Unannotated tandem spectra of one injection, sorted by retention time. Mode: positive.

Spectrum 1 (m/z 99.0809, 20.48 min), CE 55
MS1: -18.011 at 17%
"m/z","norm. int."
"53.0394","3"
"55.0551","17"
"57.0343","5"
"79.0548","26"
"81.0705","100"
"82.0737","5"
"99.0808","16"

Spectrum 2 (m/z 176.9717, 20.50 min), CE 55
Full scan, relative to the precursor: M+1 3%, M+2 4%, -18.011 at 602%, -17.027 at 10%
"m/z","norm. int."
"55.9352","99"
"59.0910","52"
"87.0097","48"
"88.0216","71"
"91.0546","100"

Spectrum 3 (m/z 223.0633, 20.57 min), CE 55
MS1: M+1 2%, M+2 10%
"m/z","norm. int."
"55.9352","6"
"61.0112","3"
"62.9904","4"
"73.0474","24"
"75.0267","3"
"79.0215","5"
"81.0007","5"
"91.0578","100"
"92.0573","3"
"93.0369","7"
"93.0702","6"
"95.0164","3"
"114.0735","5"
"132.9588","5"
"151.0235","5"
"155.9743","3"
"166.9703","5"
"169.0343","21"
"171.0136","6"
"178.9706","4"
"190.9995","6"
"192.9794","2"
"196.9751","3"
"207.0312","9"
"209.0111","38"
"210.0109","4"
"214.9852","16"

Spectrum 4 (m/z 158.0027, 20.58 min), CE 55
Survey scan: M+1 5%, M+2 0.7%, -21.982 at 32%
"m/z","norm. int."
"55.9353","55"
"71.9300","8"
"72.9378","22"
"78.9976","10"
"90.9481","18"
"97.0080","100"
"106.9922","8"
"107.9507","5"
"108.9585","5"
"113.9638","3"
"120.0237","7"
"125.0025","23"
"125.9610","8"
"128.9508","5"
"146.9611","5"

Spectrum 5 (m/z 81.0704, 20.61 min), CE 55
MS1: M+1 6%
"m/z","norm. int."
"53.0030","5"
"53.0394","13"
"55.0551","1"
"65.0393","3"
"66.0471","3"
"79.0548","62"
"81.0704","100"

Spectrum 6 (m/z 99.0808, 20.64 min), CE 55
"m/z","norm. int."
"50.1937","96"
"55.7916","90"
"89.2137","100"
"92.7338","89"

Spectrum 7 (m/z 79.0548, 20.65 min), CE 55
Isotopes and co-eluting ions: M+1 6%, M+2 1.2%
"m/z","norm. int."
"50.0159","1"
"51.0238","2"
"53.0395","30"
"54.0428","1"
"55.0187","2"
"61.0115","2"
"63.9985","4"
"77.0392","4"
"79.0548","100"

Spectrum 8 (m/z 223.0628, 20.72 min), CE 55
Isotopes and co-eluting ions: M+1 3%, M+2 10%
"m/z","norm. int."
"56.8959","35"
"80.6976","37"
"82.4692","38"
"91.0575","100"
"210.9066","45"

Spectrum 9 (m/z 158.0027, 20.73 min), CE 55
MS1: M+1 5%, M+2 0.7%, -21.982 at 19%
"m/z","norm. int."
"55.9353","64"
"72.9377","25"
"81.9475","6"
"90.9480","11"
"91.9853","6"
"97.0080","100"
"106.9923","29"
"109.1294","6"
"120.0233","9"
"125.0025","82"
"128.9510","13"
"135.9452","9"
"146.9606","11"
"148.9504","7"

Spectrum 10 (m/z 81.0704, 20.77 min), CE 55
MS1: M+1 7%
"m/z","norm. int."
"53.0030","3"
"53.0394","16"
"54.0428","2"
"55.0550","2"
"65.0392","2"
"66.0471","3"
"79.0548","70"
"81.0704","100"

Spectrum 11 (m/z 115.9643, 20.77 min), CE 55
"m/z","norm. int."
"55.7421","84"
"59.3723","96"
"59.4748","78"
"67.0700","100"
"80.8313","97"
"95.5881","98"

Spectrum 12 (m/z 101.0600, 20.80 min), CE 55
"m/z","norm. int."
"51.4842","67"
"54.2787","80"
"60.7980","85"
"73.8257","92"
"86.4996","88"
"95.4015","100"

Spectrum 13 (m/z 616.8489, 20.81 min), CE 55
"m/z","norm. int."
"62.0572","85"
"160.0726","97"
"223.1762","91"
"437.3746","100"

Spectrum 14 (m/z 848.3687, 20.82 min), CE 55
"m/z","norm. int."
"348.8458","88"
"365.2897","95"
"371.0576","89"
"623.2562","100"
"643.4996","96"

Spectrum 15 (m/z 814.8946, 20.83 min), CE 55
"m/z","norm. int."
"63.0838","77"
"196.8233","88"
"326.3203","88"
"772.7284","100"

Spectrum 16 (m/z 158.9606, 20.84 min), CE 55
"m/z","norm. int."
"52.0872","76"
"52.2552","70"
"57.7552","82"
"59.3397","69"
"64.1230","97"
"69.8803","93"
"76.4905","91"
"101.8057","93"
"119.6306","100"
"131.7025","95"

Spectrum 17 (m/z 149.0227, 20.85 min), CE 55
"m/z","norm. int."
"51.5654","91"
"61.1386","90"
"63.6683","92"
"68.4107","100"
"69.5690","90"

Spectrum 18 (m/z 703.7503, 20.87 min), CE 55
"m/z","norm. int."
"101.9547","84"
"176.0259","82"
"404.2263","84"
"436.1639","86"
"445.2638","96"
"445.6542","100"

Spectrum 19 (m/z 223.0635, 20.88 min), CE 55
"m/z","norm. int."
"69.3982","83"
"70.7596","82"
"72.1821","81"
"88.2653","81"
"110.9617","100"
"205.6483","97"

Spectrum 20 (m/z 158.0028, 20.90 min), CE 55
"m/z","norm. int."
"55.9352","38"
"72.9377","3"
"78.9975","8"
"88.9688","2"
"90.9481","10"
"97.0079","100"
"106.9921","24"
"107.9505","3"
"108.9584","9"
"111.0233","5"
"113.9637","3"
"120.0236","20"
"123.9453","3"
"125.0024","76"
"125.9609","7"
"128.9505","9"
"130.0077","8"
"131.9742","2"
"135.9451","4"
"139.0179","4"
"146.9610","10"
"148.0182","13"
"153.9556","4"

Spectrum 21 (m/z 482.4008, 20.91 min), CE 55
"m/z","norm. int."
"67.0261","68"
"139.9307","95"
"309.3499","100"
"349.0667","80"

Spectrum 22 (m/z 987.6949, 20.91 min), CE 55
"m/z","norm. int."
"73.4970","81"
"83.3111","72"
"92.1930","81"
"93.5209","83"
"205.0115","96"
"291.6770","74"
"428.2623","99"
"530.4335","100"

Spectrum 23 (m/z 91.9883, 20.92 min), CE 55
"m/z","norm. int."
"60.7186","86"
"64.6379","98"
"65.5050","97"
"83.5031","100"

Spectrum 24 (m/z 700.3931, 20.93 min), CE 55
"m/z","norm. int."
"68.9323","87"
"84.9111","84"
"121.8738","84"
"142.0316","85"
"158.9789","78"
"162.0534","83"
"286.2271","89"
"328.7744","89"
"489.0968","100"
"618.0945","91"

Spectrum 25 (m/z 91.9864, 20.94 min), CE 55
"m/z","norm. int."
"51.0238","4"
"53.0394","100"
"55.0187","5"
"57.9355","11"
"59.9310","31"
"61.9286","7"
"63.0085","6"
"65.0393","29"
"72.0449","3"
"73.0656","5"
"74.0482","6"
"75.0446","3"
"77.0391","11"
"81.0341","8"
"88.0047","5"
"89.0024","53"
"90.0011","8"

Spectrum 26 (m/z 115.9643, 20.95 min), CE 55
"m/z","norm. int."
"54.0217","76"
"61.2613","100"
"63.1038","93"
"67.3084","87"
"78.8170","79"
"81.7432","85"
"88.8536","96"

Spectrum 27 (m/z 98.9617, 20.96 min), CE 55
"m/z","norm. int."
"61.4257","95"
"61.7236","92"
"64.0445","92"
"65.6184","94"
"69.3916","100"

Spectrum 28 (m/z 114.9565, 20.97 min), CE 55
"m/z","norm. int."
"50.7020","82"
"50.7355","78"
"54.6289","79"
"68.9616","83"
"81.6685","94"
"90.4086","84"
"108.4295","100"

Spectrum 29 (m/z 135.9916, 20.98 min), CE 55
"m/z","norm. int."
"59.8894","76"
"60.6357","88"
"62.5169","92"
"64.1161","100"
"64.9872","90"

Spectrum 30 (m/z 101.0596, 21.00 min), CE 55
"m/z","norm. int."
"51.3474","77"
"77.8086","93"
"96.3557","100"

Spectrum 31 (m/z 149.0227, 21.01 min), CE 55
"m/z","norm. int."
"53.6125","94"
"56.2610","87"
"145.8004","100"

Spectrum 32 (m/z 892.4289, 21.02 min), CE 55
"m/z","norm. int."
"63.8925","85"
"68.0534","81"
"68.9609","68"
"128.1589","86"
"130.8512","86"
"156.8706","95"
"249.0842","87"
"342.1047","92"
"348.2470","81"
"353.3913","83"
"409.0628","84"
"511.9046","92"
"649.8463","100"

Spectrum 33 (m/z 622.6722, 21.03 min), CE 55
"m/z","norm. int."
"52.9354","85"
"152.1687","85"
"162.9849","86"
"231.9282","84"
"250.1386","100"
"375.2746","92"

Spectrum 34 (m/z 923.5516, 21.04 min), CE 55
"m/z","norm. int."
"78.9597","89"
"94.0685","80"
"102.9437","85"
"187.8203","86"
"293.9555","100"
"319.8843","92"
"371.7891","88"
"486.4533","95"

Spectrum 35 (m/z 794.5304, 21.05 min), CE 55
"m/z","norm. int."
"104.0591","71"
"214.9944","81"
"251.0737","80"
"279.3188","77"
"731.0211","100"

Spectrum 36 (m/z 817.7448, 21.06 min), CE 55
"m/z","norm. int."
"60.2114","100"
"78.9139","87"
"95.4766","90"
"120.4283","88"

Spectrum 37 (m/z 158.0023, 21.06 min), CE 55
"m/z","norm. int."
"60.3617","95"
"75.5267","100"
"93.2954","92"
"117.3042","97"

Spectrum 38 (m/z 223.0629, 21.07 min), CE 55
"m/z","norm. int."
"56.5390","83"
"72.1709","96"
"76.2740","80"
"87.2568","100"
"196.4774","96"

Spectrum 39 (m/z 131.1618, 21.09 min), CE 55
"m/z","norm. int."
"54.5498","68"
"55.9921","70"
"58.6470","69"
"59.8357","79"
"60.6018","100"
"61.2177","85"
"89.6284","83"
"99.3261","79"

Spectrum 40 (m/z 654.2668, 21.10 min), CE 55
"m/z","norm. int."
"64.2373","95"
"71.5792","81"
"73.9672","87"
"78.4170","78"
"91.9861","94"
"96.4951","85"
"118.4394","94"
"129.4174","95"
"170.4706","93"
"215.8680","100"

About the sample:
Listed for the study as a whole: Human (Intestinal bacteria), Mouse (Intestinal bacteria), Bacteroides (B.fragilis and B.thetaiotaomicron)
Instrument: Thermo Q-Exactive HF
Method: Fmoc-derivatization-LC-HRMS
Time: 24 h
Material: culture medium supernatant
Treatment: 13C-labelled inulin tracer
Title: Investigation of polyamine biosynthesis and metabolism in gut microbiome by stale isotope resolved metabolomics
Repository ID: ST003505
